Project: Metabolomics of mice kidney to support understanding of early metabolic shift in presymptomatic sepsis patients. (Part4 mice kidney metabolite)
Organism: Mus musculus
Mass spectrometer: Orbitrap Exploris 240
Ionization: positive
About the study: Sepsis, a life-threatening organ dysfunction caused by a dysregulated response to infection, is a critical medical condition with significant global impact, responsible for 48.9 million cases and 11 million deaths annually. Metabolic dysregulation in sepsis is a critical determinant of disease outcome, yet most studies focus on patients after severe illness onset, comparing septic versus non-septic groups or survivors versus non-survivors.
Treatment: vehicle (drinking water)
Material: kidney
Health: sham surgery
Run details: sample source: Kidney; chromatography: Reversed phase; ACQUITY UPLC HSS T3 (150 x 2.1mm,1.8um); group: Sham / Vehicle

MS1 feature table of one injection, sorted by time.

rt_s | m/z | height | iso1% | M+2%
426 | 845.666 | 7.6e5 | - | -
426 | 805.416 | 6.9e5 | - | -
426 | 705.390 | 6.8e5 | - | -
426 | 756.424 | 6.4e5 | 131 | -
427 | 825.212 | 2.9e6 | - | -
427 | 824.962 | 1.9e6 | 85 | -
427 | 820.214 | 1.5e6 | - | -
427 | 835.194 | 1.5e6 | - | -
427 | 819.964 | 1.5e6 | 87 | -
427 | 620.344 | 1.3e6 | - | -
427 | 774.057 | 1.2e6 | - | -
427 | 802.577 | 1.2e6 | - | -
427 | 719.925 | 1.2e6 | - | -
427 | 656.373 | 9.9e5 | - | -
427 | 802.742 | 9.0e5 | - | -
427 | 834.693 | 8.2e5 | - | -
427 | 804.793 | 6.1e5 | - | -
427 | 798.923 | 3.3e6 | 100 | -
427 | 647.349 | 2.7e6 | - | -
427 | 796.109 | 1.9e6 | 138 | -
427 | 241.204 | 1.9e6 | - | -
427 | 639.210 | 1.8e6 | - | -
427 | 770.429 | 1.4e6 | - | -
427 | 825.767 | 1.4e6 | - | -
427 | 648.185 | 1.3e6 | - | -
427 | 802.407 | 1.3e6 | - | -
427 | 510.282 | 1.3e6 | - | -
427 | 619.327 | 1.0e6 | - | -
427 | 826.436 | 6.1e5 | - | -
427 | 783.399 | 6.0e5 | - | -
427 | 802.909 | 5.9e5 | - | -
427 | 781.170 | 5.5e5 | - | -
427 | 724.112 | 4.5e5 | - | -
428 | 895.293 | 3.2e6 | - | -
428 | 852.694 | 3.1e6 | 57 | -
428 | 852.443 | 2.4e6 | 106 | -
428 | 821.459 | 2.4e6 | 61 | -
428 | 894.291 | 2.2e6 | - | -
428 | 146.118 | 2.1e6 | - | -
428 | 639.496 | 1.7e6 | - | -
428 | 856.908 | 1.7e6 | 87 | -
428 | 694.378 | 1.5e6 | - | -
428 | 639.640 | 1.4e6 | - | -
428 | 966.498 | 1.4e6 | - | -
428 | 966.752 | 1.4e6 | - | -
428 | 86.096 | 1.2e6 | - | -
428 | 682.558 | 1.2e6 | - | -
428 | 682.355 | 1.0e6 | - | -
428 | 787.602 | 8.0e5 | - | -
428 | 754.899 | 7.9e5 | - | -
429 | 807.202 | 3.1e6 | 55 | -
429 | 593.329 | 3.0e6 | - | -
429 | 821.710 | 2.3e6 | - | -
429 | 548.356 | 2.3e6 | - | -
429 | 159.065 | 2.1e6 | - | -
429 | 806.952 | 2.0e6 | 142 | -
429 | 769.193 | 1.4e6 | - | -
429 | 627.688 | 1.1e6 | 101 | -
429 | 956.516 | 1.0e6 | - | -
429 | 765.613 | 9.5e5 | - | -
429 | 865.341 | 8.5e5 | - | -
429 | 780.236 | 8.2e5 | - | -
429 | 740.268 | 7.6e5 | - | -
429 | 150.969 | 7.2e5 | - | -
429 | 864.968 | 6.6e5 | - | -
429 | 935.876 | 5.2e5 | - | -
429 | 750.408 | 3.9e6 | - | -
429 | 357.116 | 2.5e6 | - | -
429 | 764.521 | 2.2e6 | - | -
429 | 638.691 | 1.9e6 | 119 | -
429 | 929.861 | 1.9e6 | 160 | -
429 | 750.183 | 1.6e6 | 198 | -
429 | 843.958 | 1.6e6 | - | -
429 | 625.974 | 1.2e6 | - | -
429 | 740.412 | 1.1e6 | - | -
429 | 740.555 | 1.0e6 | - | -
429 | 844.331 | 9.7e5 | - | -
429 | 626.065 | 8.3e5 | - | -
429 | 392.255 | 8.0e5 | - | -
429 | 764.413 | 7.5e5 | - | -
429 | 692.375 | 5.7e5 | - | -
429 | 804.423 | 4.8e5 | - | -
430 | 688.571 | 3.6e6 | - | -
430 | 688.271 | 3.2e6 | - | -
430 | 332.197 | 2.8e6 | - | -
430 | 675.467 | 2.6e6 | - | -
430 | 675.566 | 2.4e6 | - | -
430 | 860.212 | 2.3e6 | - | -
430 | 750.295 | 2.2e6 | 115 | -
430 | 860.086 | 2.2e6 | 56 | -
430 | 860.337 | 2.1e6 | - | -
430 | 688.170 | 2.1e6 | 102 | -
430 | 750.741 | 2.1e6 | - | -
430 | 675.367 | 2.1e6 | - | -
430 | 765.188 | 2.0e6 | - | -
430 | 675.667 | 2.0e6 | - | -
430 | 844.207 | 1.6e6 | - | -
430 | 844.081 | 1.6e6 | - | -
430 | 675.266 | 1.4e6 | 115 | -
430 | 688.772 | 1.3e6 | - | -
430 | 859.962 | 1.2e6 | 166 | -
430 | 767.300 | 1.1e6 | - | -
430 | 614.152 | 1.0e6 | - | -
430 | 690.468 | 9.3e5 | - | -
430 | 819.064 | 8.9e5 | - | -
430 | 786.098 | 8.1e5 | - | -
430 | 625.883 | 7.6e5 | - | -
430 | 748.080 | 7.2e5 | - | -
430 | 863.979 | 7.1e5 | - | -
431 | 823.423 | 4.0e6 | - | -
431 | 699.880 | 3.9e6 | - | -
431 | 705.792 | 3.9e6 | - | -
431 | 822.922 | 3.8e6 | 130 | -
431 | 845.433 | 3.4e6 | - | -
431 | 699.580 | 3.3e6 | - | -
431 | 705.937 | 3.2e6 | - | -
431 | 865.473 | 3.2e6 | 109 | -
431 | 777.199 | 2.7e6 | 187 | -
431 | 705.506 | 2.7e6 | - | -
431 | 514.360 | 2.1e6 | - | -
431 | 706.079 | 2.0e6 | - | -
431 | 822.755 | 1.9e6 | - | -
431 | 777.754 | 1.9e6 | - | -
431 | 699.479 | 1.7e6 | - | -
431 | 777.088 | 1.7e6 | - | -
431 | 811.247 | 1.6e6 | - | -
431 | 870.453 | 1.5e6 | 85 | -
431 | 636.255 | 1.4e6 | - | -
431 | 874.348 | 1.4e6 | - | -
431 | 874.223 | 1.4e6 | 79 | -
431 | 874.597 | 1.3e6 | - | -
431 | 358.270 | 1.2e6 | - | -
431 | 705.365 | 1.1e6 | - | -
431 | 706.223 | 9.3e5 | - | -
431 | 701.777 | 8.3e5 | - | -
431 | 700.181 | 7.8e5 | - | -
431 | 767.076 | 7.6e5 | - | -
431 | 761.580 | 6.3e5 | - | -
431 | 761.424 | 5.9e5 | - | -
431 | 736.391 | 3.5e6 | 95 | -
431 | 777.644 | 3.0e6 | - | -
431 | 749.384 | 2.9e6 | 125 | -
431 | 699.980 | 2.6e6 | - | -
431 | 344.255 | 2.5e6 | - | -
431 | 653.344 | 2.4e6 | - | -
431 | 711.188 | 2.3e6 | - | -
431 | 823.838 | 2.0e6 | - | -
431 | 653.094 | 1.9e6 | 100 | -
431 | 823.639 | 1.8e6 | - | -
431 | 824.040 | 1.8e6 | - | -
431 | 562.290 | 1.6e6 | 76 | -
431 | 888.607 | 1.6e6 | - | -
431 | 824.440 | 1.5e6 | - | -
431 | 811.079 | 1.4e6 | 76 | -
431 | 733.174 | 1.3e6 | - | -
431 | 789.651 | 1.2e6 | 201 | -
431 | 824.242 | 1.2e6 | - | -
431 | 733.060 | 1.0e6 | - | -
431 | 636.164 | 9.8e5 | - | -
431 | 725.402 | 8.3e5 | - | -
431 | 821.612 | 8.1e5 | - | -
431 | 665.609 | 7.1e5 | - | -
431 | 713.491 | 5.4e5 | - | -
431 | 686.700 | 5.4e5 | - | -
431 | 973.697 | 5.0e5 | - | -
432 | 727.088 | 3.7e6 | - | -
432 | 839.977 | 3.6e6 | 66 | -
432 | 672.785 | 3.1e6 | - | -
432 | 789.874 | 3.1e6 | - | -
432 | 636.077 | 2.8e6 | - | -
432 | 672.183 | 2.5e6 | - | -
432 | 710.988 | 2.4e6 | - | -
432 | 789.763 | 2.3e6 | 112 | -
432 | 699.347 | 2.2e6 | 203 | -
432 | 934.867 | 2.0e6 | - | -
432 | 790.209 | 1.9e6 | - | -
432 | 842.970 | 1.8e6 | 62 | -
432 | 843.222 | 1.7e6 | - | -
432 | 710.888 | 1.6e6 | 94 | -
432 | 672.985 | 1.6e6 | - | -
432 | 560.821 | 1.3e6 | - | -
432 | 560.654 | 1.3e6 | - | -
432 | 590.811 | 1.2e6 | - | -
432 | 888.483 | 1.1e6 | - | -
432 | 808.584 | 1.1e6 | - | -
432 | 710.790 | 9.7e5 | 137 | -
432 | 888.357 | 8.7e5 | - | -
432 | 727.373 | 8.4e5 | - | -
432 | 732.950 | 7.7e5 | - | -
432 | 730.085 | 5.8e5 | - | -
433 | 727.879 | 3.7e6 | 59 | -
433 | 630.525 | 3.1e6 | 85 | -
433 | 725.704 | 2.6e6 | 115 | -
433 | 636.203 | 2.4e6 | - | -
433 | 847.266 | 2.3e6 | 77 | -
433 | 727.231 | 2.1e6 | - | -
433 | 687.867 | 2.1e6 | - | -
433 | 635.952 | 2.1e6 | - | -
433 | 969.835 | 2.1e6 | 209 | -
433 | 635.827 | 2.0e6 | - | -
